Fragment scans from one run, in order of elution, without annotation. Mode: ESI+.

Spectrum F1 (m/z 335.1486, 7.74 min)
335.146 100; 289.143 52; 317.138 52; 229.122 40; 271.133 40; 243.138 40; 257.117 36; 275.127 34; 299.128 32; 215.107 31; 243.102 30; 157.101 30; 317.097 29; 225.128 27; 173.096 25; 183.117 24; 171.117 24; 201.091 23

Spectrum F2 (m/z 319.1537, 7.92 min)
319.152 100; 273.148 44; 301.142 31; 245.118 29; 255.138 25; 173.096 25; 273.112 24; 229.122 22; 171.117 22; 231.138 22; 259.133 21; 227.143 21; 185.096 21; 105.070 20; 213.128 20; 255.102 19; 183.117 18; 227.107 17

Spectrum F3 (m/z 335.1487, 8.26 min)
335.146 100; 317.138 85; 243.138 41; 187.111 36; 229.122 36; 289.143 34; 317.174 34; 257.117 32; 271.133 31; 211.112 30; 173.096 29; 275.128 27; 299.127 27; 171.117 26; 185.132 24; 123.080 23; 201.128 23; 161.096 23

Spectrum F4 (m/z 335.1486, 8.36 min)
335.146 100; 317.137 66; 271.133 57; 289.144 50; 243.138 50; 229.122 43; 299.127 33; 275.128 32; 159.117 30; 173.097 30; 187.112 29; 215.107 27; 317.175 26; 257.117 25; 119.086 24; 183.117 24; 145.101 23; 201.091 23

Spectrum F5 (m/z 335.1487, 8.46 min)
335.147 100; 289.143 61; 317.138 43; 229.122 41; 243.138 39; 271.133 38; 215.107 27; 183.117 24; 271.169 23; 145.101 22; 171.117 21; 299.127 21; 275.128 21; 185.132 20; 211.112 20; 107.086 20; 157.101 20; 257.117 20

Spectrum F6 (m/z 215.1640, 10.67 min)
95.085 100; 57.034 98; 161.132 59; 109.101 57; 151.148 49; 107.085 44; 81.070 39; 71.049 36; 133.101 35; 187.112 25; 173.096 24; 97.101 23; 91.054 23; 159.117 23; 85.065 20; 119.086 19; 159.095 17; 69.070 17

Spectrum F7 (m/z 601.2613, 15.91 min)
601.263 100; 270.985 8; 172.063 7; 509.513 7; 374.710 7; 307.013 7; 375.396 6; 371.023 6; 392.219 6; 582.320 6; 375.251 6; 241.297 6; 190.008 6; 310.203 5; 396.397 5; 191.124 5; 55.919 4

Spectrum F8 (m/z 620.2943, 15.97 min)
579.268 100; 333.248 53; 597.279 40; 341.038 39; 248.991 26; 519.248 25; 305.018 24; 371.263 24; 267.003 21; 383.264 19; 620.295 16; 239.007 9; 439.291 9; 359.049 8; 313.273 8; 201.061 8; 323.028 7; 281.017 7

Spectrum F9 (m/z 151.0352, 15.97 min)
87.004 100; 128.019 25; 100.024 13; 77.999 12; 105.003 10; 118.035 10; 146.030 10; 96.009 9; 113.964 8; 131.974 7; 110.020 6; 123.014 4; 82.014 3; 151.035 2; 110.009 2

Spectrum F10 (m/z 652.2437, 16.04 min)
313.273 100; 372.989 69; 611.217 46; 198.969 30; 298.952 27; 262.930 25; 329.177 21; 336.967 18; 230.995 17; 164.985 13; 312.968 12; 354.978 12; 347.188 12; 206.995 11; 280.942 11; 270.957 11; 233.011 10; 71.086 5

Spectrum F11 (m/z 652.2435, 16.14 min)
313.273 100; 372.988 65; 611.218 48; 198.969 31; 329.177 27; 262.930 27; 298.952 27; 336.967 8; 164.985 8; 385.203 7; 280.941 7; 593.207 6; 273.005 5; 230.995 5; 347.187 5; 68.075 4; 300.968 4; 253.957 4

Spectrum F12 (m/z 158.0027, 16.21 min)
125.003 100; 97.008 38; 106.992 25; 102.091 11; 78.997 7; 148.019 6; 56.965 5; 115.964 3

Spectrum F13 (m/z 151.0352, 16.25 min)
87.004 100; 128.019 70; 100.024 39; 105.003 30; 118.035 29; 146.030 29; 68.952 18; 96.009 13; 123.014 13; 113.964 10; 131.974 8; 110.009 7; 82.014 7; 123.080 6; 151.035 6; 77.999 6; 105.070 4; 118.984 4

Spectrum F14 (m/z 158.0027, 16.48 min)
125.002 100; 97.008 33; 106.992 20; 102.091 15; 78.997 9; 148.018 6; 56.965 5; 57.070 3

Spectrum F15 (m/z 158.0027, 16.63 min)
125.002 100; 97.008 39; 106.992 24; 102.091 16; 78.997 6; 148.018 5; 56.965 4; 57.070 4

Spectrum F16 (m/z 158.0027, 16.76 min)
125.002 100; 97.008 32; 106.992 27; 102.091 19; 78.997 7; 56.965 5; 148.018 4; 57.070 3

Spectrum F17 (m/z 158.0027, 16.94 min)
125.002 100; 97.008 35; 106.992 24; 102.091 19; 78.997 8; 57.070 5; 148.018 4; 56.965 3; 111.968 3

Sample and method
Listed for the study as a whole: Synechococcus, environmental samples
Instrument: Q Exactive
Preparation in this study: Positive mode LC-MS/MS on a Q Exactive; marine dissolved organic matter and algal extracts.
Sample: method: positive mode MS/MS, Q Exactive
Dataset: DOM Interlab-LCMS 2021 - lab22
Accession: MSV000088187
